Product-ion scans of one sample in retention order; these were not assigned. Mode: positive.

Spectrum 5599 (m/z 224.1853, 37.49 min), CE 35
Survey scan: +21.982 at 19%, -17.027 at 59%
    177.993, 454
    182.233, 273
    182.908, 6460
    200.843, 527
    207.117, 10000
    208.057, 561

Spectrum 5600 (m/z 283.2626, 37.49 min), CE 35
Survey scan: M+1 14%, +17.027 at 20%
    80.913, 441
    88.975, 314
    94.996, 1760
    96.994, 327
    106.873, 632
    109.106, 1710
    120.910, 847
    123.037, 338
    129.108, 313
    133.040, 433
    135.085, 1876
    149.088, 1144
    151.167, 311
    153.019, 453
    154.918, 571
    163.118, 1190
    168.987, 461
    170.989, 371
    177.098, 945
    191.223, 895
    213.138, 335
    237.165, 673
    240.960, 844
    241.878, 715
    247.229, 5503
    265.124, 10000
    266.219, 282
    267.047, 572

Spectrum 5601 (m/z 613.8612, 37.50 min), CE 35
    561.195, 10000

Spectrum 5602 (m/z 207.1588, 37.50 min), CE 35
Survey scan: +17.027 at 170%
    89.020, 2396
    100.993, 253
    132.989, 4917
    145.016, 2993
    151.053, 10000
    165.971, 359
    189.127, 1013

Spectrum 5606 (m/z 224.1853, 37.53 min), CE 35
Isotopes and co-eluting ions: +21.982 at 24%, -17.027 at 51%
    178.073, 339
    182.933, 6475
    200.874, 217
    206.993, 10000
    208.093, 1142

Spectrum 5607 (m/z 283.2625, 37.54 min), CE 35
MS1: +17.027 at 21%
    80.934, 449
    93.038, 769
    95.029, 2690
    96.993, 391
    106.959, 491
    108.922, 1356
    121.103, 720
    123.082, 376
    127.079, 325
    132.978, 400
    135.056, 1199
    149.083, 1416
    151.056, 829
    155.069, 476
    163.154, 896
    165.093, 534
    168.999, 559
    177.011, 1619
    185.110, 411
    191.008, 416
    195.202, 292
    213.148, 343
    241.087, 773
    241.991, 635
    247.174, 4290
    265.174, 10000
    266.081, 317
    267.017, 625

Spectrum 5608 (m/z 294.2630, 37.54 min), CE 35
    231.123, 203
    249.066, 10000
    252.968, 205
    259.158, 267
    276.143, 663
    277.225, 342

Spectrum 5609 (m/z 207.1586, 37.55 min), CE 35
    88.979, 2452
    132.963, 4971
    145.086, 3010
    151.126, 10000
    189.114, 1160

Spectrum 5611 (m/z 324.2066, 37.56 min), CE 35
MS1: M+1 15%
    212.103, 257
    268.205, 10000
    278.984, 419

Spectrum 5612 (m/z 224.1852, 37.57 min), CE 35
    154.107, 235
    165.009, 272
    178.120, 323
    179.092, 220
    182.939, 6489
    200.887, 341
    207.111, 10000
    208.118, 780

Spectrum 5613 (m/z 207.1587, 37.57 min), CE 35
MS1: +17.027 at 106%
    88.965, 2551
    101.060, 215
    132.977, 5508
    145.115, 3320
    149.052, 206
    151.056, 10000
    165.890, 334
    189.205, 801
    190.955, 308

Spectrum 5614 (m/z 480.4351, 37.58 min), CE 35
    257.046, 1365
    382.135, 660
    407.144, 902
    410.374, 2393
    412.838, 1527
    426.475, 901
    435.135, 820
    436.282, 901
    437.088, 665
    438.980, 1616
    462.129, 10000
    464.030, 1129
    471.778, 1448

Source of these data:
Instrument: LTQ-FT (Thermo Fisher Scientific)
Sample: blank or medium control
Title: LC-MS analysis of parsley
Accession: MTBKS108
